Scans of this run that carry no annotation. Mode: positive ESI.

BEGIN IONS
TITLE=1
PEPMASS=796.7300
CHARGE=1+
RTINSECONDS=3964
496.521 53
497.521 47
522.539 42
523.535 63
524.543 30
525.548 33
550.563 73
551.558 100
579.597 32
779.787 22
END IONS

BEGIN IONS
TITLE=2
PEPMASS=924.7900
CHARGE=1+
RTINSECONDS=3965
576.536 18
577.534 17
602.636 8
603.567 12
624.545 10
625.543 14
651.589 11
652.555 9
653.600 13
907.809 100
END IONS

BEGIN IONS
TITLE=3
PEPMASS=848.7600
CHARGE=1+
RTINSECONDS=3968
547.527 21
548.522 59
549.517 71
551.534 18
575.554 42
576.556 85
577.551 100
603.581 21
830.814 18
831.799 52
END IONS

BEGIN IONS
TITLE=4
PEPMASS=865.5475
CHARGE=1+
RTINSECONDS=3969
339.981 11
473.493 60
491.500 100
492.182 3
847.537 3
848.562 11
END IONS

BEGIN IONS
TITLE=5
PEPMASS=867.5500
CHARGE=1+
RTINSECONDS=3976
339.961 14
473.510 51
474.530 30
475.527 57
491.507 83
492.535 54
493.545 100
782.661 19
849.541 9
850.553 26
END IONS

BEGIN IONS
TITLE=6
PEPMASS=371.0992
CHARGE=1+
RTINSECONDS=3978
91.057 22
149.044 5
266.997 7
268.977 11
281.050 8
285.008 100
299.060 10
355.069 4
END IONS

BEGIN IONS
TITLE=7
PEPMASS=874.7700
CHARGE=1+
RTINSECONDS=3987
573.528 12
574.530 33
575.525 54
576.536 26
577.544 37
601.565 21
602.568 34
603.559 48
839.790 15
857.796 100
END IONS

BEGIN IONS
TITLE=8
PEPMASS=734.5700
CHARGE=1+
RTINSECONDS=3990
184.024 100
184.996 5
406.318 3
463.324 9
593.707 2
701.687 14
716.633 4
717.645 11
719.594 4
END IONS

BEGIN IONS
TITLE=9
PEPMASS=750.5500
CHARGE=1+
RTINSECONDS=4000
359.353 4
361.271 21
364.235 100
365.243 6
387.264 46
390.276 77
392.298 27
609.588 18
707.578 5
732.625 32
END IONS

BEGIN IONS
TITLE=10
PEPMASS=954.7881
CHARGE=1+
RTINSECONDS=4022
609.536 81
625.647 47
626.667 75
670.542 11
671.632 51
672.561 100
673.624 23
697.585 44
698.599 12
937.811 88
END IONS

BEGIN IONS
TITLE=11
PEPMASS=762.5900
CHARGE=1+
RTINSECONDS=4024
184.007 100
184.985 26
186.017 7
378.351 4
577.565 30
621.629 2
744.657 3
END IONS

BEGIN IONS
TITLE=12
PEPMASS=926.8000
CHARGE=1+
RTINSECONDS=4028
577.568 8
578.563 10
579.565 13
604.598 17
605.595 17
626.570 15
627.576 17
652.605 8
653.611 13
909.865 100
END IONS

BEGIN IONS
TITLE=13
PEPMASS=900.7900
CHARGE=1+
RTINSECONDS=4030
550.586 9
577.575 13
578.571 28
579.578 25
600.568 7
601.588 12
626.593 11
627.587 16
865.882 8
883.833 100
END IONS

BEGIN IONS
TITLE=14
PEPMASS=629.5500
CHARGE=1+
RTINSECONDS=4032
267.230 5
271.224 8
289.197 8
341.276 100
342.301 41
343.281 25
345.280 25
555.601 4
611.437 4
612.615 5
END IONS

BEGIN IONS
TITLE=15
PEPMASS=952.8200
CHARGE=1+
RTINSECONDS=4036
603.585 8
604.602 24
605.595 23
651.590 7
652.596 28
653.603 34
917.868 5
935.839 100
936.560 3
END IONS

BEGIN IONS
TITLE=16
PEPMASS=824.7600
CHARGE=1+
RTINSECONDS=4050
523.525 30
524.516 82
525.507 78
549.518 25
550.536 82
551.528 100
577.582 20
578.570 75
579.560 97
807.776 22
END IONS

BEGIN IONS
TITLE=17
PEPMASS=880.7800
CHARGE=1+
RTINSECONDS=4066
535.537 28
597.541 39
598.521 30
599.528 20
600.545 16
623.548 26
624.539 18
625.543 13
863.797 15
880.785 100
END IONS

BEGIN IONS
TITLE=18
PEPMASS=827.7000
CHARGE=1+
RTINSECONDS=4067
523.528 9
545.516 56
546.513 15
549.558 12
571.518 100
572.521 29
573.547 26
599.565 64
600.556 20
628.595 10
END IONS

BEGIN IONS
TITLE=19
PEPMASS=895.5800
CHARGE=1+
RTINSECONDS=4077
340.076 9
501.568 46
502.562 32
503.571 62
519.583 63
520.597 48
521.575 100
612.561 12
878.030 11
878.693 17
END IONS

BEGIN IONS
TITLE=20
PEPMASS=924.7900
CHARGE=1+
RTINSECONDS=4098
311.239 5
313.235 4
577.568 18
579.586 100
603.574 4
605.586 5
623.575 14
625.594 7
651.603 18
907.842 44
END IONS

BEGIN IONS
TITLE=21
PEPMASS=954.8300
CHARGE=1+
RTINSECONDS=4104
604.603 15
605.587 14
607.615 6
627.590 7
653.617 6
654.616 16
655.621 22
671.573 7
919.849 5
937.857 100
END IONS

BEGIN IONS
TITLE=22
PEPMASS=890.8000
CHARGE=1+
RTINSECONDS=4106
589.579 27
590.581 81
591.573 100
592.593 18
593.604 17
603.587 25
604.593 39
605.587 49
617.604 17
873.872 76
END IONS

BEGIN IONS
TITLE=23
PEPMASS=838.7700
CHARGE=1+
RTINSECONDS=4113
538.532 36
539.529 37
551.544 30
552.541 38
553.528 40
563.544 23
564.547 82
565.548 100
578.566 23
579.568 29
END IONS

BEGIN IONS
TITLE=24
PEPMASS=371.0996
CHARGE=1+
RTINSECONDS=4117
91.057 15
149.044 3
266.997 5
268.977 9
281.049 3
285.008 100
299.062 6
339.036 2
355.068 25
END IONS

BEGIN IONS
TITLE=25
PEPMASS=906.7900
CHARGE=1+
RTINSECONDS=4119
573.572 17
574.547 19
604.537 30
605.587 80
606.577 100
607.670 65
625.529 36
649.544 51
650.641 49
889.861 43
END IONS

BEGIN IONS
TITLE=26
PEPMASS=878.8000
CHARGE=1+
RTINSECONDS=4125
550.543 3
551.549 3
577.607 28
578.597 92
579.564 100
580.489 3
603.593 9
604.603 37
605.584 49
861.842 26
END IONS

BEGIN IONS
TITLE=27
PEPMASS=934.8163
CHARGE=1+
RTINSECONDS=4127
184.073 34
246.851 29
283.017 100
286.990 80
287.997 27
401.837 26
468.067 27
559.120 30
630.553 45
761.586 30
END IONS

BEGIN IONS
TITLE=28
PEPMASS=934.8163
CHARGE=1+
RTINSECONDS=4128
589.555 86
626.591 22
630.712 21
649.583 27
650.690 23
651.636 58
652.577 90
674.658 50
675.571 20
917.831 100
END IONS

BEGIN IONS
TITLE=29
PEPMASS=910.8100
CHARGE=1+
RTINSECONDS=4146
282.981 20
579.702 12
580.594 27
625.681 13
626.593 27
628.575 17
649.609 20
650.590 100
654.552 14
892.776 12
END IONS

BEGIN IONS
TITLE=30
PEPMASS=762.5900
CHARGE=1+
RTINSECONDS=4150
184.012 100
184.985 23
186.024 10
378.277 3
577.631 26
621.708 3
744.775 3
END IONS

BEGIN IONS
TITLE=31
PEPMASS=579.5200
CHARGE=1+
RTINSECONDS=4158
239.201 100
240.201 39
248.267 22
249.291 16
265.245 56
266.234 80
267.246 78
314.281 16
322.274 20
505.572 14
END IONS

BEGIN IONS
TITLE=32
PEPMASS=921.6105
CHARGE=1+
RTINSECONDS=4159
339.992 8
529.593 78
547.614 100
590.635 3
591.609 4
625.618 8
638.649 4
639.582 22
903.977 5
904.639 9
END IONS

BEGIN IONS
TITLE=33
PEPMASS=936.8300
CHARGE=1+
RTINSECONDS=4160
589.648 34
606.644 15
637.615 13
651.676 21
652.580 17
653.556 22
654.603 20
676.691 48
918.845 19
919.840 100
END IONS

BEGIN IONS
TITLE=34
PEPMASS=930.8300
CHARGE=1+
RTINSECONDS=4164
605.648 9
606.609 17
607.594 18
628.599 18
629.604 28
630.624 22
631.603 27
657.638 8
895.851 15
913.885 100
END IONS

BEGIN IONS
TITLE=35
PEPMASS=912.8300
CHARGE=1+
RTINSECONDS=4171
283.042 34
606.670 20
627.571 42
628.566 100
629.563 19
630.586 36
652.655 88
656.620 25
894.861 86
895.838 76
END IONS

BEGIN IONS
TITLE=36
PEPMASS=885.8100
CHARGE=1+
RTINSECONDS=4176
537.568 23
538.557 39
601.553 8
611.593 9
612.605 20
625.556 7
626.546 7
867.825 8
868.829 100
885.800 6
END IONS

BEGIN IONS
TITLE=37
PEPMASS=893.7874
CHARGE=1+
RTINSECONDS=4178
313.237 13
563.570 100
579.575 11
592.563 19
593.586 29
594.592 23
611.590 43
651.588 25
653.608 16
876.858 12
END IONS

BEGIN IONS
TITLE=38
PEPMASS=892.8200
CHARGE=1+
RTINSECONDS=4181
578.574 27
579.571 31
591.599 49
592.596 86
593.586 100
604.581 25
605.583 36
607.592 28
619.589 27
875.861 42
END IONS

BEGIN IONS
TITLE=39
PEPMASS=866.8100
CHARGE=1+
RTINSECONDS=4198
564.568 46
565.566 65
566.570 70
567.576 75
578.576 62
579.575 78
581.592 34
592.600 83
593.585 100
849.847 28
END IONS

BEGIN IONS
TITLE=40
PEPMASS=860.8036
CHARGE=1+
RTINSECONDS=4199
113.124 4
120.966 5
184.072 100
185.076 16
207.998 11
236.028 13
283.017 49
284.021 11
343.763 4
578.520 7
END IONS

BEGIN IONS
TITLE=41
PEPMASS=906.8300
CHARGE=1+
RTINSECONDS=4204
577.558 16
578.574 44
579.577 41
604.591 29
605.598 60
606.602 87
607.596 100
632.613 27
633.631 36
889.848 50
END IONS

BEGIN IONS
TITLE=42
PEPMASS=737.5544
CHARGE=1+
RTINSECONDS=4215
184.056 36
263.287 68
303.307 22
601.740 36
613.633 28
663.599 100
681.720 21
703.357 21
719.709 74
720.638 50
END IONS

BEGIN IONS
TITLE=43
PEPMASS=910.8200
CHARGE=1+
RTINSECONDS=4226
565.599 6
600.544 11
604.608 7
606.592 11
625.554 28
626.572 59
627.570 46
628.582 100
650.556 30
654.593 10
END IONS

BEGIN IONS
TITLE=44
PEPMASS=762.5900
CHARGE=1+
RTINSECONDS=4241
184.041 100
185.025 24
186.122 9
378.343 4
577.586 27
621.539 3
744.686 3
745.432 2
END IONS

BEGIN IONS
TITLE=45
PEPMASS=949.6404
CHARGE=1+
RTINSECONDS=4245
340.072 8
557.643 79
575.622 100
604.669 4
625.694 3
639.664 3
653.563 3
667.695 11
931.910 3
932.727 11
END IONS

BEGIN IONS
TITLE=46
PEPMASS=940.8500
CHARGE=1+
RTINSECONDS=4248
591.791 9
593.681 16
613.687 7
628.532 8
640.706 9
641.711 7
655.798 8
656.632 11
922.790 52
923.959 100
END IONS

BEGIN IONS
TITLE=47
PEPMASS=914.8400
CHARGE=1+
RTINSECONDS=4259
283.011 19
587.719 15
629.691 21
630.657 26
631.649 18
632.629 19
654.638 44
659.405 28
896.910 35
897.939 100
END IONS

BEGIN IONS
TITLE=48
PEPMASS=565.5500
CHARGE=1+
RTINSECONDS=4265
155.081 24
225.217 29
253.252 30
281.237 62
290.303 25
291.365 36
297.247 26
308.347 36
309.295 100
547.584 34
END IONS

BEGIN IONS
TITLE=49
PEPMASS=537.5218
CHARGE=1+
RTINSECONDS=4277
127.095 17
155.119 25
225.170 40
239.186 19
263.245 27
281.205 100
297.241 21
504.114 25
520.066 80
521.150 23
END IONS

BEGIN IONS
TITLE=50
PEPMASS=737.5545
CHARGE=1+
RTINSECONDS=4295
184.185 17
263.316 100
379.268 16
475.362 41
584.295 30
601.638 66
613.642 39
663.569 90
719.693 87
720.584 31
END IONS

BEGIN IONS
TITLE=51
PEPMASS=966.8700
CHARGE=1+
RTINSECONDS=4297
619.737 16
620.760 45
621.753 28
636.767 28
638.286 11
639.053 11
681.801 13
710.839 13
949.014 32
949.942 100
END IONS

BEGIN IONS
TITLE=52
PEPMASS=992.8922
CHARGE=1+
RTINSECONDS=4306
645.689 36
651.667 6
693.790 12
711.776 5
721.672 6
736.544 5
856.792 5
857.682 5
907.636 9
975.941 100
END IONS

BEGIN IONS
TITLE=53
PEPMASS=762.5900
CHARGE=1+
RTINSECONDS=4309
184.020 100
185.003 23
186.001 11
378.325 5
385.336 3
577.549 22
END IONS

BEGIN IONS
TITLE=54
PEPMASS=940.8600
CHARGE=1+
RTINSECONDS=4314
593.668 19
594.687 14
595.675 23
632.366 13
656.635 13
658.850 10
679.744 11
856.081 21
922.589 35
923.879 100
END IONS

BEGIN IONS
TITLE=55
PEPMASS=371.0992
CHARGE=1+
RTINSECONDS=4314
91.057 18
95.085 6
147.116 5
149.043 5
266.998 5
268.977 9
281.050 5
285.008 100
299.059 8
355.068 5
END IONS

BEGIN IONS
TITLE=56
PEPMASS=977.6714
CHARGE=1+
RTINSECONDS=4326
340.059 8
445.541 2
585.667 90
602.780 2
603.684 100
632.749 2
695.670 3
721.745 3
960.035 4
960.825 9
END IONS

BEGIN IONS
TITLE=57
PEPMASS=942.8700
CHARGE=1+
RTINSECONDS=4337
593.747 14
595.722 9
641.617 18
643.737 9
658.733 11
659.690 17
661.018 9
857.826 17
924.777 21
925.914 100
END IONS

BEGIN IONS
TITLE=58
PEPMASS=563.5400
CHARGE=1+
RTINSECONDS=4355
121.118 11
123.051 11
135.083 19
163.120 10
205.191 11
219.141 13
251.286 11
281.285 33
289.284 56
307.295 100
END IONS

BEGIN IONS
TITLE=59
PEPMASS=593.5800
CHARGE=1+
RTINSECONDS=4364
225.204 11
253.234 23
267.292 10
291.308 19
309.364 47
310.348 15
311.344 10
337.391 15
575.607 24
585.004 100
END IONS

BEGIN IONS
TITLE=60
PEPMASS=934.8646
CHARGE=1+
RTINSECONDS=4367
549.539 18
551.557 53
577.579 25
579.604 19
605.608 15
633.662 40
635.680 36
661.678 100
689.711 20
917.954 17
END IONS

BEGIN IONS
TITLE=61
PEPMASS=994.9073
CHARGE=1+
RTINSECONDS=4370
625.673 7
647.784 38
648.744 6
649.682 15
664.766 7
721.785 18
909.797 13
910.645 5
976.980 5
977.947 100
END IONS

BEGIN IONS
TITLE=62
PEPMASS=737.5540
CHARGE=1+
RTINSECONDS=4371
184.095 20
263.282 100
465.239 16
475.394 26
591.572 15
601.636 17
613.589 37
663.567 71
664.485 20
719.644 78
END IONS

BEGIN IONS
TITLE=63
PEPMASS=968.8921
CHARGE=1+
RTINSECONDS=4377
622.622 12
623.699 14
640.334 11
647.755 17
655.915 10
711.629 12
883.834 12
909.357 11
950.962 17
952.007 100
END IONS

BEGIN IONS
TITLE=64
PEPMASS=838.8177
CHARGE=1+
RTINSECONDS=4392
95.085 10
184.072 100
185.078 7
236.028 26
292.298 19
537.482 6
551.497 8
565.514 20
653.546 10
655.628 7
END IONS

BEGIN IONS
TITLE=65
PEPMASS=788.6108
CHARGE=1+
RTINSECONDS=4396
184.015 100
184.998 4
603.573 29
647.614 3
729.589 4
745.567 3
770.677 5
771.713 3
END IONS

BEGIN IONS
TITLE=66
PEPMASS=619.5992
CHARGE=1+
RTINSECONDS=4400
135.154 11
149.171 8
219.178 12
247.226 9
319.340 8
337.361 11
345.345 51
363.385 100
373.423 38
391.397 52
END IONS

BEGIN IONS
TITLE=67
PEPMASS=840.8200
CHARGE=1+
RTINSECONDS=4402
236.006 12
552.596 16
565.680 11
566.594 49
567.583 52
655.653 100
755.664 10
781.611 18
823.210 12
823.903 15
END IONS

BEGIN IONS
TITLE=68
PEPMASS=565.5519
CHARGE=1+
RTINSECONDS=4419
141.186 26
169.216 34
183.136 28
253.274 52
281.269 61
291.348 37
297.291 45
309.278 100
325.386 29
547.558 29
END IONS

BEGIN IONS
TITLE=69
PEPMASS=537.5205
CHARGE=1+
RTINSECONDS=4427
225.254 12
263.237 10
281.181 52
282.138 14
297.281 10
504.123 39
505.041 11
519.511 37
520.179 100
521.095 37
END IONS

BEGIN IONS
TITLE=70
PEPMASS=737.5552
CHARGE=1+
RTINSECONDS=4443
184.058 19
263.257 100
455.343 14
475.376 37
509.497 14
601.627 26
663.641 63
719.179 26
719.852 45
720.871 16
END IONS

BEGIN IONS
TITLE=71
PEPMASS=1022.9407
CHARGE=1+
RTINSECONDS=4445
637.213 5
639.874 5
653.629 6
664.755 10
675.750 37
677.911 4
721.781 6
937.942 8
976.170 4
1005.952 100
END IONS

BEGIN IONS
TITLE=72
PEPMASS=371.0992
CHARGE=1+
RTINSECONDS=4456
91.057 16
135.116 4
147.116 3
148.120 3
260.245 3
266.997 5
268.977 7
285.008 100
299.059 6
355.068 39
END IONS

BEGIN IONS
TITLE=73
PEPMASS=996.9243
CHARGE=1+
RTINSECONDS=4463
611.619 9
625.688 6
628.809 7
649.765 50
650.828 15
651.682 7
723.794 26
741.207 7
911.880 6
979.975 100
END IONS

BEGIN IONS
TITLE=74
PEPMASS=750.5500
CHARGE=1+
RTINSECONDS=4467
359.300 6
361.251 20
364.233 100
365.264 9
387.299 43
390.276 62
392.317 25
609.642 15
707.596 4
732.605 38
END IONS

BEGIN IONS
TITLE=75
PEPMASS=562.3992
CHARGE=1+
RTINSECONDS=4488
210.181 6
251.895 8
255.262 7
307.262 10
406.385 6
502.347 6
518.799 7
544.615 100
545.424 32
549.854 6
END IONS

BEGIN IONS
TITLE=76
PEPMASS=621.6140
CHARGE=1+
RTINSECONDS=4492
155.155 28
169.155 47
197.205 51
225.211 52
239.198 54
297.354 33
309.269 43
347.411 74
365.353 100
603.703 45
END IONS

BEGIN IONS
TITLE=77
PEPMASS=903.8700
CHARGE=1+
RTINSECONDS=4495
551.508 11
579.644 5
603.677 8
604.620 17
619.634 16
621.632 4
647.652 100
648.297 5
675.801 2
886.984 6
END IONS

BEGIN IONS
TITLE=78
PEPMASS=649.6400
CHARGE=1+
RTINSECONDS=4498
165.169 19
169.204 18
197.236 24
373.454 19
374.436 36
375.429 33
392.466 100
393.346 52
631.710 87
632.618 43
END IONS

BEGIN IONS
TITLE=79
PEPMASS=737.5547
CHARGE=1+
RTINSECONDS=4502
263.291 100
378.116 7
519.562 12
591.680 9
601.972 14
613.632 9
625.650 9
663.663 46
719.677 30
720.573 11
END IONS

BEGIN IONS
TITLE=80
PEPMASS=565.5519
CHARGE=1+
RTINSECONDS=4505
141.119 24
169.208 26
239.281 35
281.242 41
297.291 25
309.325 100
341.321 13
353.395 13
547.489 25
548.351 18
END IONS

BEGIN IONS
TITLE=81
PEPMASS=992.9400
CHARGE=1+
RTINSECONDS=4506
578.577 41
579.567 40
606.605 77
607.605 65
690.717 73
691.717 100
692.713 55
693.720 86
718.767 31
719.736 56
END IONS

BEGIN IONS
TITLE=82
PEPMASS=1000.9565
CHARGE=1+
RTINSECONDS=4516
344.306 57
675.665 15
676.903 19
691.629 34
701.726 22
925.784 15
941.167 16
965.104 20
983.007 50
984.018 100
END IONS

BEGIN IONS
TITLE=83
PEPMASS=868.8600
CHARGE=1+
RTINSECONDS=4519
580.676 14
586.703 15
587.702 13
608.653 14
613.579 11
683.817 14
783.709 100
808.682 9
850.796 21
851.603 32
END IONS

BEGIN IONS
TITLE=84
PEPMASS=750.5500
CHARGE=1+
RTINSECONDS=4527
359.335 5
361.293 15
364.232 100
365.313 7
387.255 49
390.256 77
392.358 26
609.565 16
626.681 6
732.557 36
END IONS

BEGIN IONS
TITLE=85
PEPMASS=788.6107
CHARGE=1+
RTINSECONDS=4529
184.053 100
185.092 9
524.509 2
603.601 29
647.683 5
729.592 6
745.637 3
770.702 5
771.640 3
END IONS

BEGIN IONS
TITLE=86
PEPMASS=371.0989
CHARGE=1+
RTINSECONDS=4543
91.057 19
111.044 6
129.054 4
135.116 4
149.043 4
266.998 5
268.977 10
285.008 100
299.059 5
355.068 9
END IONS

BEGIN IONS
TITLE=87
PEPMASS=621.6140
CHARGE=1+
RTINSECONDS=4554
141.175 38
155.192 23
169.203 43
183.194 25
239.186 63
297.341 36
365.426 100
366.306 20
603.449 20
604.523 20
END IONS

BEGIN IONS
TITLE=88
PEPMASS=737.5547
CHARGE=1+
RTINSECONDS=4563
184.057 14
263.315 100
519.313 16
591.739 11
613.653 17
625.641 10
663.580 39
677.487 26
702.541 10
719.853 18
END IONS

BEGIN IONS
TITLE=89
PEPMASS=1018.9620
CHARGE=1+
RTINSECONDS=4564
577.533 5
605.628 85
633.663 25
663.707 7
689.777 16
691.732 15
717.753 100
719.764 70
745.870 12
1002.045 9
END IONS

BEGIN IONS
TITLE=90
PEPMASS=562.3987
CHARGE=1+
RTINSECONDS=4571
280.250 13
341.664 15
399.885 14
475.398 12
526.509 25
532.515 12
535.100 12
544.549 100
545.448 41
553.389 21
END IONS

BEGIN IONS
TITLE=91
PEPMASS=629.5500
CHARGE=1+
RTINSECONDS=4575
203.057 3
267.227 5
271.235 11
289.227 6
341.299 100
342.296 34
343.312 22
345.317 20
573.524 4
611.326 4
END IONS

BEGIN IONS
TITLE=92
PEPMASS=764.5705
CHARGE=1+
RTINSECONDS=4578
184.015 16
186.076 8
378.421 15
493.511 23
507.551 8
521.566 9
623.574 100
705.591 30
721.683 8
746.995 13
END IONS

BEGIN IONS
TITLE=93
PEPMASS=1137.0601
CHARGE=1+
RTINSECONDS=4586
833.813 5
834.807 21
835.803 34
861.851 11
862.860 60
863.869 100
864.767 3
END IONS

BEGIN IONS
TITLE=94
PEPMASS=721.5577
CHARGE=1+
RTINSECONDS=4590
184.022 100
185.098 24
580.675 7
592.349 9
595.456 71
597.603 23
606.419 68
661.589 47
703.654 12
704.579 38
END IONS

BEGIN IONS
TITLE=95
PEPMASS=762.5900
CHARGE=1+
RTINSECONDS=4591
184.001 100
184.981 27
186.026 10
378.277 5
385.382 3
505.420 2
577.605 24
621.761 4
744.852 3
745.615 3
END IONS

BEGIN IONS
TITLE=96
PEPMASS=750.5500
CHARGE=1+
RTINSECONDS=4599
359.301 7
361.228 30
364.269 100
366.348 7
387.275 53
390.320 69
392.353 34
609.670 13
626.668 6
732.600 34
END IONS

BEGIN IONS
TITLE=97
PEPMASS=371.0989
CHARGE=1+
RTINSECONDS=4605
91.057 18
101.059 4
111.043 6
129.054 10
185.863 4
268.977 7
281.048 6
285.008 100
299.062 7
355.067 21
END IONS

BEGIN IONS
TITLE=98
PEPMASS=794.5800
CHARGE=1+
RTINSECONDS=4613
184.038 51
457.366 15
459.327 17
495.450 17
521.488 43
523.570 65
537.503 16
549.462 31
653.609 100
735.707 63
END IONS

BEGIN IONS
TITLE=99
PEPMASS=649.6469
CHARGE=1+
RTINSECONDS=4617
155.107 38
169.201 45
183.152 42
197.240 35
225.278 37
239.207 54
297.321 46
337.312 70
393.411 100
631.618 63
END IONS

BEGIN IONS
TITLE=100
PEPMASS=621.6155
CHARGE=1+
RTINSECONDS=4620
183.166 61
197.226 93
211.264 65
253.307 66
281.306 65
309.172 86
337.398 88
353.400 58
603.515 100
604.574 76
END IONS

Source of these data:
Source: Homo sapiens
Instrument: LTQ Orbitrap Velos
Preparation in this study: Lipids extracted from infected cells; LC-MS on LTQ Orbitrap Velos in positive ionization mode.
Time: 12 h post-infection
Method: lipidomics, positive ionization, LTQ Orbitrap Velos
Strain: 2B4
Material: cells
Treatment: icSARS-CoV infection
Dose: MOI 5
Study: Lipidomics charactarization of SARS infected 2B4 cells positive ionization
